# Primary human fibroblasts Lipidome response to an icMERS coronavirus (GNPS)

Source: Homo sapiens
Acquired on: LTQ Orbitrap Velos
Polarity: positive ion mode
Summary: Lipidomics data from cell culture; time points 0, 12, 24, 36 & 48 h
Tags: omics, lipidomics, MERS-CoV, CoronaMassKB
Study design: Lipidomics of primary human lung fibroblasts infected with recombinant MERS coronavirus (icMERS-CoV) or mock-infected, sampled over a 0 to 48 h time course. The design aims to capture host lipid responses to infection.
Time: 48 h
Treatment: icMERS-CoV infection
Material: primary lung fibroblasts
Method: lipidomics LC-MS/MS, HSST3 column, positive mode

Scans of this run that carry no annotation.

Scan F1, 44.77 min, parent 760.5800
184.0610:999 505.3025:261 281.0861:200 504.2230:163 575.6218:138 431.1278:133 742.5693:128 283.1221:118 503.1833:101 743.5892:82 430.1943:80 282.1298:74 184.8111:69 429.1347:65 700.8411:37 343.1666:36 506.2966:31 522.4491:31

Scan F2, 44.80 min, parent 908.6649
255.2056:999 227.1457:644 891.7415:254 648.6214:61 890.7484:56 647.5984:34 255.9303:33 227.7865:31 863.3767:29 515.4637:26 359.2560:19 487.4251:19 387.3367:18 559.4954:13 646.6986:13 409.3744:13 681.5427:12 431.0981:12

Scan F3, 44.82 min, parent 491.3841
473.5030:999 431.2613:174 435.3861:165 472.7950:133 433.4753:129 474.4186:121 482.7985:109 455.5112:98 417.5045:65 447.3792:53 123.1467:48 432.2408:41 459.3407:41 463.5430:41 456.3192:40 403.3647:37 387.4256:30 401.4588:29

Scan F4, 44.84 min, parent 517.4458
405.3662:999 363.3758:154 502.4737:119 499.5268:62 445.5195:48 406.1587:14 251.1877:13

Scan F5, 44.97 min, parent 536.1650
299.0610:999 281.0505:570 149.0444:493 415.0354:435 344.9753:197 359.0276:149 167.0550:137 223.0629:101 221.0837:97 104.1068:96 341.0168:76 239.0940:67 184.0728:55 326.9648:46 225.0423:32 147.0651:31 503.1051:27 355.0684:22

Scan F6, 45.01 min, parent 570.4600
369.3549:999 570.4615:739 370.3578:541 123.1166:487 368.3514:446 124.1199:216 312.2970:81 329.3237:75 395.3702:50 328.3203:47 311.2937:46 313.2998:34 396.3730:31 330.3268:24 125.1231:19 394.3672:17 451.4331:16 242.1465:16

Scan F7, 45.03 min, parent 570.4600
369.4174:999 370.3878:277 312.3580:36 451.4984:34 329.3656:31 311.3380:23 395.4102:22 328.3475:20 123.1117:12 371.2220:12 452.5016:10

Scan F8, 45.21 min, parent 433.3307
289.1183:999 275.1408:821 141.0845:584 127.0707:577 293.1677:304 307.2831:259 85.0935:208 149.0775:59 320.9526:43 322.9306:38 273.8530:37 415.5051:37 141.8683:16 167.0957:16 316.3856:14 335.3822:12 315.3840:12 83.1120:12

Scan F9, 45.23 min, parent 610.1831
355.0688:999 285.0089:266 221.0835:254 299.0609:209 149.0444:164 239.0941:156 281.0504:125 415.0353:98 400.9834:97 418.9943:67 167.0550:50 344.9750:42 266.9980:35 489.0549:22 225.0418:21 283.2621:16 255.2309:15 373.0793:15

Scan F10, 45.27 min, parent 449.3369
431.4680:999 413.4841:132 432.4170:107 291.2675:59 123.0269:59 151.1896:53 361.3700:53 323.3507:42 421.4967:39 165.1611:33 109.1459:31 375.3235:28 433.2964:28 195.1861:25 265.1752:25 293.3652:24 305.3133:24 321.2713:24

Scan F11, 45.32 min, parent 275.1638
257.2659:999 258.1617:352 215.2560:144 191.2105:144 149.1676:141 217.2298:131 205.1784:128 229.2214:91 216.2506:78 213.1671:71 239.1813:55 177.1939:53 193.1515:47 240.1837:45 137.1628:44 247.2846:42 197.1411:41 218.1963:41

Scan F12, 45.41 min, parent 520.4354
502.5356:999 503.3794:740 501.8937:104 460.5633:98 484.5302:81 488.4593:64 504.2843:62 264.2923:62 464.3923:49 406.7018:37 485.3705:36 492.5608:36 461.4177:32 280.2610:32 444.4937:30 283.2354:30 462.4951:30 227.1688:29

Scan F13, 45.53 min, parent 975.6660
957.6743:999 945.7736:549 890.7322:533 917.7783:462 958.7189:441 891.7468:390 634.5549:279 940.0905:243 828.5795:242 813.7360:238 938.7754:226 916.0442:211 904.0577:196 573.3285:192 855.7708:189 847.8246:180 931.7871:179 915.4054:172

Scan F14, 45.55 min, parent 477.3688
459.5238:999 460.3935:221 419.4649:129 421.4156:105 441.4544:62 458.4708:60 403.3737:43 447.7715:30 445.4840:26 365.4429:26 307.3586:26 435.4903:25 253.2412:24 359.4085:22 149.1397:22 211.1202:22 432.3792:22 163.2135:21

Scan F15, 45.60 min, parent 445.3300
132.1113:999 429.1631:876 307.2147:530 427.4785:262 139.0526:211 289.1113:131 141.1335:108 305.1921:99 389.2465:71 287.2699:53 428.5148:52 341.1280:36 85.0895:30 149.1317:30 371.2361:29 413.4522:27 385.4209:24 99.1039:24

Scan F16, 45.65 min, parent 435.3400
417.4306:999 377.4141:626 291.1700:568 322.9530:448 290.2152:441 277.1947:363 276.1771:330 141.0448:291 127.0518:279 142.1120:199 289.1842:177 128.1039:170 275.2818:169 295.3046:164 167.1521:155 309.3050:154 321.0259:153 85.0911:146

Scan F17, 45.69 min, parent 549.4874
493.3423:999 531.5812:445 265.2522:135 489.5921:112 541.0753:94 211.1730:67 475.4686:66 532.4825:63 321.3965:60 237.1945:56 491.7286:44 494.3488:41 293.0981:31 437.3360:31 135.1052:27 123.1071:23 419.4535:21 461.3311:20

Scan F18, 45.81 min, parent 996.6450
978.7655:999 964.7814:325 979.6921:238 255.2065:218 594.6731:181 754.7045:156 830.7042:155 958.5610:141 938.6038:140 842.8507:137 645.7509:136 740.3724:131 885.8345:128 775.8583:126 916.4939:125 920.9258:123 395.3084:122 309.3805:106

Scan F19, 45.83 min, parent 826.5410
184.0211:999 808.7656:850 739.6478:314 767.7393:289 641.7617:230 808.0596:189 792.7615:187 766.6953:172 702.7612:131 741.7014:129 627.6604:120 768.8369:109 728.7600:86 738.9020:79 790.8551:77 341.3950:69 528.6119:68 752.5361:67

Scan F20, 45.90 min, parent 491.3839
473.5132:999 431.3590:242 433.5270:181 434.4599:144 455.5165:115 474.4629:78 417.3329:64 123.1072:47 427.4771:43 406.3680:39 407.3857:37 472.5202:36 449.4259:31 456.4489:31 403.4056:29 436.0186:29 375.3349:26 285.1091:26

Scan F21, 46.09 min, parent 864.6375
255.2409:999 227.2252:746 847.7753:350 509.3061:304 463.2855:121 846.9901:85 515.5316:49 487.4081:36 805.6116:27 256.1843:25 540.7055:23 846.1893:20 527.3530:18 679.6808:15 531.4750:14 559.5627:14 848.5162:12 637.6346:10

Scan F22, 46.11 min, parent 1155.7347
1095.9547:999 1037.6974:654 814.1478:559 1081.9854:489 1138.9987:473 872.7938:472 1132.5878:405 934.4072:386 1138.1045:364 823.7533:329 821.6388:293 1001.7754:284 949.7466:253 629.7816:248 881.9709:245 561.3605:218 1078.6558:205 829.7483:200

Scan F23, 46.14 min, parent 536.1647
299.0609:999 281.0503:576 149.0443:544 415.0353:408 344.9751:227 359.0274:161 167.0549:156 221.0835:104 223.0628:95 341.0165:95 239.0940:67 104.1066:60 326.9641:52 225.0421:40 184.0726:31 147.0653:28 355.0689:27 503.1063:19

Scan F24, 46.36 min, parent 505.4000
487.4704:999 407.2916:444 449.3624:188 445.4612:113 497.1423:102 447.4835:88 469.5658:75 417.2292:68 377.4467:60 488.4094:57 408.3694:48 283.1060:47 405.4425:47 459.5469:42 431.3547:41 460.4854:38 393.3091:37 279.2485:33

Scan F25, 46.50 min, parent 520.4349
502.5599:999 503.4431:333 484.5643:62 193.2314:42 504.3594:40 433.4537:34 446.4167:32 447.5262:30 268.2895:29 464.5261:25 486.4955:24 485.3515:24 492.5939:23 396.4888:22 461.4813:20 449.6620:19 194.1308:17 123.1626:16

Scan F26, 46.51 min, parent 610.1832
355.0689:999 285.0090:920 221.0836:503 299.0610:469 149.0444:457 239.0942:307 281.0506:275 400.9837:246 418.9942:165 344.9756:146 167.0551:140 266.9984:123 225.0421:80 415.0358:79 359.0280:39 227.1997:33 268.9777:31 326.9653:31

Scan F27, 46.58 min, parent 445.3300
132.1371:999 429.1505:803 307.2190:694 139.0993:540 289.1674:506 141.1054:333 287.1876:296 427.4698:282 189.1270:184 305.2966:134 428.4809:82 315.2099:53 148.9921:52 85.1191:50 288.1109:45 403.4584:39 83.0530:37 207.1146:35

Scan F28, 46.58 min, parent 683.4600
552.6054:999 370.4042:327 314.3408:191 132.1382:136 184.0724:62 111.1169:35 648.3619:33 220.2338:32 293.9234:30 603.9482:29 244.9532:28 185.0786:28 588.7378:28 349.7887:24 141.8166:24

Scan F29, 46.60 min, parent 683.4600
552.7242:999 665.6100:483 370.3935:223 666.5047:163 623.5610:158 625.5103:142 664.6198:122 429.1834:120 624.5781:118 651.5900:80 558.8987:71 598.4296:57 637.3775:57 607.4828:54 377.4069:49 477.3748:49 627.5663:47 547.7722:46

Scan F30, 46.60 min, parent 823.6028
340.3202:999 823.6018:430 623.4973:349 284.1847:187 123.1166:141 202.1066:110 402.2110:97 184.0727:60 366.3358:58 283.2623:47 324.2163:34 422.3982:33 705.5756:32 166.1585:26 583.4654:18 649.5133:15 524.3199:12 367.2585:11

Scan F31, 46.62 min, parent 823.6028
623.6075:999 340.3226:597 705.7074:203 723.7321:175 284.1887:158 402.2683:148 567.4848:129 283.2893:80 583.5815:55 624.2961:45 805.7517:37 340.9231:30 649.6355:30 422.4647:26 366.4011:21 202.1173:20 540.5472:19 764.6089:15

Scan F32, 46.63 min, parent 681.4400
184.0726:999 227.1996:197 363.1710:171 557.4720:159 556.4653:156 185.0768:83 419.2328:57 228.2031:45 309.2782:36 133.0856:35 109.1011:35 546.3797:30 323.2600:27 181.0838:27 253.2144:27 106.8897:26 647.7255:26 157.0990:25

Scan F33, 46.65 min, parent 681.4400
663.6463:999 556.6157:447 184.0586:405 623.6521:356 621.4706:345 662.7643:340 625.5611:317 557.5509:316 664.5215:298 419.3060:259 475.5220:246 363.3531:201 673.1324:176 569.5963:174 476.9174:140 645.6018:134 603.6356:124 540.5349:122

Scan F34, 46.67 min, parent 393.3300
375.3746:999 309.2751:136 281.2303:124 267.2814:121 249.2296:104 357.3902:102 253.1763:99 295.2897:91 239.1718:89 323.3210:86 347.3932:83 337.2885:77 263.2065:66 225.1482:61 291.2731:57 211.2185:57 183.1162:55 221.2298:54

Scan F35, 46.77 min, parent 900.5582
184.0725:999 281.2466:468 309.2769:446 133.0855:151 402.4881:71 581.1342:68 266.7750:61 230.0705:58

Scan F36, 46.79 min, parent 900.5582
882.8160:999 281.3379:617 883.8741:537 640.7361:378 842.7163:295 645.3867:290 780.5475:268 839.1205:211 715.8477:210 868.7371:202 842.0100:201 884.6968:193 697.6635:183 623.6344:180 819.7118:173 865.6215:168 815.8206:167 800.9342:167

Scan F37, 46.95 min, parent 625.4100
607.4830:999 533.4030:390 517.4174:365 515.4438:295 251.0768:95 341.1736:83 503.4135:82 411.3336:72 387.3007:60 569.4406:59 201.0980:43 313.3820:31 608.3985:27 345.3413:26 265.2569:22 249.0756:20 215.0902:18 413.4126:18

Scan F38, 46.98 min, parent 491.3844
473.4955:999 431.4269:183 433.4722:130 455.4263:116 474.4258:83 434.4331:75 446.4154:66 445.4113:52 391.4534:46 435.5029:45 123.0378:44 447.4465:38 165.1878:37 403.1296:32 463.5645:28 379.4607:28 377.4381:27 389.4123:26

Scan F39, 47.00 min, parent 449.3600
431.4742:999 309.2336:679 308.2328:498 141.0425:336 291.2293:321 290.2391:313 142.1221:230 307.2760:217 85.0744:142 413.5097:112 289.3283:106 123.0445:97 86.1190:95 99.0842:89 151.1384:80 432.3638:71 389.3841:58 433.2261:57

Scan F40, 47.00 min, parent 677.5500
184.0729:999 185.0764:283 186.0771:127 124.9996:27 104.1069:12

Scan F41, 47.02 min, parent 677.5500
184.0248:999 185.0318:319 659.7202:218 186.0093:127 658.7978:22 617.5889:17 660.5905:15 621.4449:12 619.5520:11

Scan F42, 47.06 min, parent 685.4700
359.0276:999 430.0879:925 360.0280:891 356.0692:824 355.0686:745 341.0168:561 429.0874:514 342.0176:477 221.0835:427 225.0419:414 149.0445:368 239.0941:342 184.0728:246 222.0839:214 299.0613:206 285.0089:185 226.0422:149 281.0502:133

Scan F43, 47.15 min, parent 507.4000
489.5721:999 448.5176:125 447.4356:98 490.5591:95 461.5279:64 449.5151:53 477.4741:42 225.1693:42 253.1490:31 451.4897:26 419.5029:23 460.8300:22 475.4872:21 265.2670:20 307.3705:19 395.2965:19 433.5083:18 405.4590:17

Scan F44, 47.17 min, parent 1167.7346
489.2663:999 916.8203:932 1093.7809:891 996.9209:834 1123.8356:764 840.7272:752 1107.8783:740 833.9022:731 1138.0925:708 711.6403:650 1149.9332:625 819.5898:590 1132.1687:536 1165.7528:510 953.6669:506 647.5503:500 1119.9948:489 1112.0459:450

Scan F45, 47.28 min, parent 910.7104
650.6677:999 892.7430:293 649.5985:273 893.8085:230 575.6404:184 651.7028:147 878.7502:142 299.0594:117 851.0773:95 668.5017:95 834.7948:91 858.2301:79 875.7433:77 798.7108:69 306.0021:68 874.7659:65 879.6396:65 647.5166:62

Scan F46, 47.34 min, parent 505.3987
487.5598:999 449.5038:401 447.5148:336 448.3683:225 445.3991:186 417.3483:176 281.1512:147 311.2009:101 496.5341:99 327.2681:85 111.0872:83 497.3119:80 151.1578:70 391.4028:69 205.1894:58 393.4402:57 402.4055:51 461.2781:43

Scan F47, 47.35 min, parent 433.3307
289.1501:999 275.1348:991 149.0122:494 141.1170:443 127.0774:304 321.0526:217 307.2365:194 293.1871:180 323.0358:179 415.4612:171 99.0622:94 416.3918:36 289.7520:34 211.1425:33 319.0576:27 149.8466:25 209.0049:21 287.9141:21

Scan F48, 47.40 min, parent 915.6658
286.9895:999 469.3266:182 513.2322:153 509.2047:124 483.1926:61 510.7020:47 486.5657:47 164.0873:47 194.8546:46 621.5736:46 255.2249:44 131.9673:43 330.0307:43 205.7676:41 329.1913:40

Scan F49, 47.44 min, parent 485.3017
467.4487:999 468.5178:433 466.5242:291 425.4548:124 429.3991:121 359.3323:93 426.5226:67 353.3265:51 427.4641:50 307.2089:42 443.4747:40 229.2176:35 297.2253:33 201.0948:33 470.2484:32 407.4318:32 385.4059:31 296.2855:31

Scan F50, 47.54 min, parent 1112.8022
283.2623:999 227.1996:990 255.2309:354 111.0438:23 155.0701:21 133.0856:21 99.0437:16

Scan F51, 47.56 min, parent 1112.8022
283.2687:999 1095.8827:358 227.2056:213 255.2703:203 543.3674:37 587.5739:32 284.0688:26 415.4908:25 585.6218:19 557.5734:19 359.0545:18 750.2502:17 271.2271:14 631.7025:14 1096.4843:13 525.5596:13 228.1139:12 786.5391:12

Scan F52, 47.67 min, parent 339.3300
321.3458:999 265.2657:296 303.3412:291 322.3786:207 247.2499:166 267.3350:103 304.3501:92 109.1315:84 298.3712:78 97.0707:65 271.2760:53 207.2420:47 181.1638:46 135.1137:44 283.3444:43 268.3251:40 137.1742:39 281.0472:38

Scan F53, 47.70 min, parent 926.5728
908.8783:999 909.7913:528 666.6526:511 684.4540:416 907.8749:373 287.0178:333 764.6572:316 614.5544:277 765.7349:266 894.9153:254 852.7286:249 671.4219:228 618.7637:223 891.9062:208 653.6603:203 620.6022:191 649.7709:190 469.3797:187

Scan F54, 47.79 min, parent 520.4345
502.6002:999 503.4403:595 447.3828:336 484.5904:123 462.5211:118 501.9177:113 460.5285:85 488.5752:58 464.3583:51 445.5206:51 504.3689:44 473.7903:41 278.2785:40 490.4491:40 465.0554:38 251.2885:38 433.4129:36 474.6952:36

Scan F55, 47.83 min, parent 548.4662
530.6279:999 531.6060:332 529.7896:134 493.4477:112 237.2922:92 490.4325:83 512.7714:61 489.3681:61 492.7852:53 491.8769:51 447.5342:46 520.7247:45 513.5314:42 477.3772:35 484.5574:34 473.5576:34 540.3091:30 421.9106:26

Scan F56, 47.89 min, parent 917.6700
470.3902:999 471.4105:546 469.4129:489 899.7052:48 613.3038:22 287.0741:17 885.8853:15 472.4473:13 900.7158:11 363.2899:10

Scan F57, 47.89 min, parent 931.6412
283.0182:999 671.4988:208 649.5167:147 265.0074:41 689.5099:25 203.0516:23 286.9897:20 441.2357:19 95.0854:18 121.1007:15 93.0698:13 131.0849:12 91.0540:11 649.2700:10 265.2513:10

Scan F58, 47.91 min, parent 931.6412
671.6531:999 672.7031:178 283.0124:145 649.6012:82 689.6801:40 913.7490:22 895.8849:12 603.4160:11

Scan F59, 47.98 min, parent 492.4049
448.4294:999 475.5242:215 447.5042:164 474.5352:28 476.5465:24 457.5233:20 449.3479:17 446.2039:10 435.4203:10

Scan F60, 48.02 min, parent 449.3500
291.1449:999 290.1500:945 141.0856:834 431.4443:554 309.2014:500 142.1081:475 289.2148:410 308.2024:330 307.2962:115 143.1661:111 86.0969:94 391.3922:91 100.0419:73 393.3354:70 149.1143:55 123.0766:51 413.4371:41 432.2780:39
